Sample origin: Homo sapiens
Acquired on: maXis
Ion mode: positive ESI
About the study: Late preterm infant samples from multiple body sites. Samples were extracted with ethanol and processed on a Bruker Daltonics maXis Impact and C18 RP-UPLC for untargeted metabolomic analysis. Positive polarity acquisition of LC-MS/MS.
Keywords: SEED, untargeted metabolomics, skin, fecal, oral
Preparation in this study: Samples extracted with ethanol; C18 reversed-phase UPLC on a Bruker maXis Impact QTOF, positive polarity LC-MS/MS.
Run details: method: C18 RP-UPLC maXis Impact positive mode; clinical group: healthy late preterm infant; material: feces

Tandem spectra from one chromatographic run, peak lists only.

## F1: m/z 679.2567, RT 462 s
(677.4874 27)
(366.1437 24)
(365.1388 100)
(338.1105 7)
(337.1071 48)

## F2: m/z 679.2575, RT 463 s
(677.4858 29)
(366.1429 25)
(365.1387 100)
(338.1100 8)
(337.1072 56)

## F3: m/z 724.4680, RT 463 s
(724.4675 100)
(722.5175 9)
(722.4116 1)
(721.9684 3)
(721.5096 20)
(421.2411 2)
(377.2188 4)
(337.1094 2)
(333.1901 2)
(285.2815 1)
(283.1745 1)
(221.1392 2)
(188.1031 3)
(177.1141 3)
(166.0914 3)
(155.1000 1)
(144.0784 4)
(133.0882 8)
(124.0822 2)
(117.0920 3)
(90.0639 2)
(89.0611 7)

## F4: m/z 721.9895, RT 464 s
(421.2456 13)
(407.1818 15)
(377.2164 23)
(337.1092 39)
(333.1921 36)
(282.2773 12)
(221.1392 17)
(188.1035 16)
(184.0742 36)
(177.1142 37)
(166.0940 20)
(144.0783 30)
(133.0873 100)
(89.0600 42)
(85.1054 13)
(71.0873 12)

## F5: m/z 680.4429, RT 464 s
(680.4396 100)
(678.4869 6)
(677.4872 20)
(677.4326 6)
(366.1435 19)
(365.1388 83)
(338.1097 8)
(337.1065 36)
(133.0874 10)
(89.0606 5)

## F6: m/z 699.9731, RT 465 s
(699.9706 31)
(407.0595 25)
(355.2903 21)
(337.1080 16)
(333.2028 14)
(221.1376 15)
(188.1051 25)
(177.1123 50)
(166.0911 16)
(144.0777 27)
(133.0863 100)
(89.0610 74)
(87.0448 16)

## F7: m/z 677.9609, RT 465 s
(366.1409 19)
(365.1395 100)
(338.1089 9)
(337.1069 48)
(177.1124 5)
(133.0869 8)
(89.0601 6)

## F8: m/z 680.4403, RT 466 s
(680.4395 58)
(678.4916 11)
(677.4853 26)
(366.1410 21)
(365.1384 100)
(338.1095 9)
(337.1078 44)

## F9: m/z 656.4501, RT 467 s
(377.2166 18)
(375.2004 11)
(340.1218 9)
(339.1120 75)
(338.1103 100)
(337.1058 93)
(333.1945 19)
(221.1383 11)
(210.1199 10)
(199.1277 9)
(188.1047 17)
(177.1146 41)
(166.0923 14)
(163.0774 8)
(144.0790 13)
(134.0874 9)
(133.0870 84)
(124.0821 10)
(117.0908 12)
(89.0602 52)

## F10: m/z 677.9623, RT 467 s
(366.1425 19)
(365.1378 100)
(338.1108 8)
(337.1066 41)

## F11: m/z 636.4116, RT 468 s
(636.4120 100)
(634.9103 1)
(634.4619 14)
(633.9025 2)
(633.4588 34)
(377.2204 2)
(337.1082 3)
(333.1908 1)
(197.2269 1)
(188.1063 1)
(177.1135 4)
(166.0901 2)
(144.0785 2)
(134.0900 2)
(133.0871 6)
(89.0620 3)

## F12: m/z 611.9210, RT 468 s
(610.3451 31)
(609.3430 52)
(505.2951 8)
(421.2421 17)
(419.2335 9)
(399.0841 8)
(378.2179 10)
(377.2156 14)
(337.1078 19)
(333.1891 22)
(289.1669 13)
(270.3170 26)
(221.1367 22)
(188.1055 14)
(177.1138 50)
(175.0969 12)
(166.0916 32)
(155.1015 9)
(144.0771 42)
(134.0910 12)
(133.0866 100)
(124.0841 9)
(117.0917 9)
(111.1181 10)
(89.0617 62)
(85.1036 14)

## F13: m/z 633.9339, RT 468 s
(421.2434 29)
(337.1090 43)
(333.1951 20)
(210.1192 32)
(188.1062 27)
(177.1125 35)
(166.0932 36)
(144.0782 82)
(133.0871 100)
(117.0942 23)
(89.0613 86)

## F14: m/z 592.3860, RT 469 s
(592.3860 100)
(590.4376 14)
(590.3833 2)
(589.8774 2)
(589.4334 32)
(589.3785 8)
(337.1062 3)
(333.1905 2)
(177.1129 4)
(166.0915 2)
(144.0781 2)
(133.0866 4)
(89.0609 3)

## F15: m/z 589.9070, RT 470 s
(587.4230 12)
(377.2171 24)
(337.1049 25)
(333.1895 24)
(232.1333 11)
(221.1404 16)
(188.0993 11)
(177.1136 29)
(166.0907 39)
(144.0800 16)
(133.0880 100)
(124.0804 16)
(89.0608 67)

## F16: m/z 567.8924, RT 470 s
(421.2448 10)
(419.2345 10)
(377.2135 28)
(337.1107 14)
(333.1913 37)
(300.2926 34)
(289.1681 11)
(282.2793 12)
(265.1671 12)
(221.1393 12)
(177.1129 69)
(166.0921 21)
(149.0592 12)
(146.0944 13)
(144.0778 42)
(133.0864 100)
(117.0923 15)
(102.0691 12)
(89.0612 76)

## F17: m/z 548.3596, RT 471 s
(548.3577 100)
(546.4982 3)
(546.4091 14)
(546.3594 3)
(545.8525 5)
(545.4054 36)
(545.3522 8)
(337.1107 6)
(177.1115 5)
(144.0772 3)
(133.0866 6)
(89.0614 4)

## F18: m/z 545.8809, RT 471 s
(543.3797 12)
(525.2924 13)
(502.3560 11)
(419.2260 13)
(413.2965 11)
(377.2184 29)
(338.1072 11)
(337.1061 100)
(337.0653 11)
(333.1913 32)
(289.1639 12)
(233.0799 19)
(221.1387 22)
(188.1030 19)
(178.1167 14)
(177.1137 44)
(166.0903 18)
(144.0771 15)
(133.0876 86)
(89.0598 61)
(85.1030 13)

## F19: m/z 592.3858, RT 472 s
(592.3854 61)
(590.4346 41)
(589.4323 100)
(337.1088 5)
(133.0877 5)

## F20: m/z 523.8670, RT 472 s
(443.3089 20)
(377.2198 26)
(337.1073 39)
(289.1623 29)
(177.1129 21)
(144.0762 59)
(134.0874 30)
(133.0869 97)
(89.0609 100)

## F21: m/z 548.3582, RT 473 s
(548.3596 100)
(546.4887 8)
(546.4084 36)
(545.8474 5)
(545.4052 97)
(338.1121 4)
(337.1062 27)
(177.1146 5)
(133.0858 6)
(89.0601 5)

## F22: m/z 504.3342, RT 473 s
(504.3298 97)
(502.3824 45)
(501.8278 7)
(501.3805 100)
(177.1138 5)
(133.0873 5)
(89.0613 7)

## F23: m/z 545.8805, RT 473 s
(338.1074 13)
(337.1072 100)
(333.1923 17)
(177.1131 13)
(175.1349 11)
(166.0922 14)
(133.0873 29)
(89.0596 29)

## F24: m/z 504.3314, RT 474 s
(504.3317 67)
(502.3815 43)
(501.3794 100)
(501.3147 6)
(337.1090 5)
(177.1112 4)
(144.0803 4)
(133.0872 6)
(89.0598 9)

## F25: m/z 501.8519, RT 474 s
(499.3865 100)
(377.2206 32)
(333.1924 35)
(133.0873 61)
(89.0599 82)

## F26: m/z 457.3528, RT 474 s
(457.3528 100)
(455.3298 3)
(149.0603 4)
(133.0839 2)

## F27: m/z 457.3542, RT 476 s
(457.3545 100)
(245.2254 3)

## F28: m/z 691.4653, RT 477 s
(691.4642 100)
(407.0554 4)
(365.1423 4)
(338.1114 5)
(337.1075 7)
(184.0724 8)

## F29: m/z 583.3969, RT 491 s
(583.3991 100)
(337.1048 7)

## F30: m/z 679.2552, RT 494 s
(366.1404 19)
(365.1373 100)
(338.1093 10)
(337.1055 49)

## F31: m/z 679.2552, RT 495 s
(366.1416 26)
(365.1381 100)
(338.1077 9)
(337.1058 56)

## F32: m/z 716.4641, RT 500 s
(716.4626 100)
(714.4995 5)
(421.2461 6)
(400.2188 8)
(399.2124 31)
(337.1009 8)
(283.2732 8)
(221.1392 5)
(184.0744 13)
(177.1109 6)
(166.0901 6)
(133.0862 4)
(89.0593 7)

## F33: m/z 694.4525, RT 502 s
(694.4517 100)
(692.4963 9)
(691.4997 33)
(691.4418 4)
(377.2162 5)
(337.1070 7)
(133.0880 9)
(89.0611 6)

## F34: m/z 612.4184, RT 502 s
(612.4189 100)
(610.3495 19)
(609.3409 34)
(337.1100 6)

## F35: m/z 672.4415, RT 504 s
(672.4395 100)
(377.2289 5)
(337.1034 5)
(282.2814 5)
(166.0919 10)
(144.0802 8)
(133.0858 12)

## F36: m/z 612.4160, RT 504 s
(612.4164 100)
(610.3383 12)
(609.3420 32)
(608.8798 5)
(505.3340 5)
(337.1059 8)
(313.1992 4)

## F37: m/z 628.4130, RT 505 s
(628.4131 100)
(625.0546 3)
(371.0423 3)
(337.1075 4)
(221.1409 3)
(188.1045 3)
(177.1115 6)
(144.0752 4)
(133.0852 7)
(89.0599 8)

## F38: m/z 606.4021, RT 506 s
(606.3996 100)
(604.4531 8)
(603.4459 21)
(366.1411 4)
(365.1366 8)
(337.1069 8)
(177.1141 6)
(166.0919 4)
(133.0870 9)
(89.0607 5)

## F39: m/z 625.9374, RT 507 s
(624.0369 14)
(623.0344 100)
(622.0309 26)
(541.0127 9)
(540.0057 6)

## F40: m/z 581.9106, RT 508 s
(337.1032 67)
(177.1162 57)
(144.0790 62)
(133.0886 100)
(89.0617 53)

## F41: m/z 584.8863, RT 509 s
(584.8902 100)
(337.1048 10)
(177.1281 9)
(166.0916 8)
(133.0844 12)
(89.0593 15)

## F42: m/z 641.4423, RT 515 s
(641.4401 100)
(389.2554 3)
(337.1038 5)
(233.1818 3)

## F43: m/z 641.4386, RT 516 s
(641.4380 100)
(621.4200 5)
(337.1066 5)

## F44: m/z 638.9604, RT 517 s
(389.2520 29)
(337.1056 100)

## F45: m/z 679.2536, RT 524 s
(366.1387 20)
(365.1376 100)
(338.1087 12)
(337.1049 46)

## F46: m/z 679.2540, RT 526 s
(366.1377 23)
(365.1366 100)
(338.1093 13)
(337.1054 61)

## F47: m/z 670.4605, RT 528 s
(670.4600 100)
(631.1562 2)
(337.1048 3)
(149.0591 2)
(117.0947 4)

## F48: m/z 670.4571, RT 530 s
(670.4612 100)
(667.0872 2)
(563.3839 2)
(505.3399 3)
(447.2945 4)
(389.2559 5)
(337.1051 2)
(117.0926 3)

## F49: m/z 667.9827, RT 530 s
(666.4250 44)
(665.4314 93)
(632.1726 45)
(621.4180 100)
(389.2515 43)
(337.1054 59)
(283.2642 62)
(175.1337 85)
(117.0906 69)

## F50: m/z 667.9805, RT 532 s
(650.6116 49)
(337.1043 100)
(311.2977 44)
(175.1369 47)

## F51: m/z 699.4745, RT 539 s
(699.4797 100)
(563.3798 4)
(447.2876 5)
(337.1083 10)
(282.2775 4)
(184.0728 46)
(175.1322 6)
(117.0924 7)
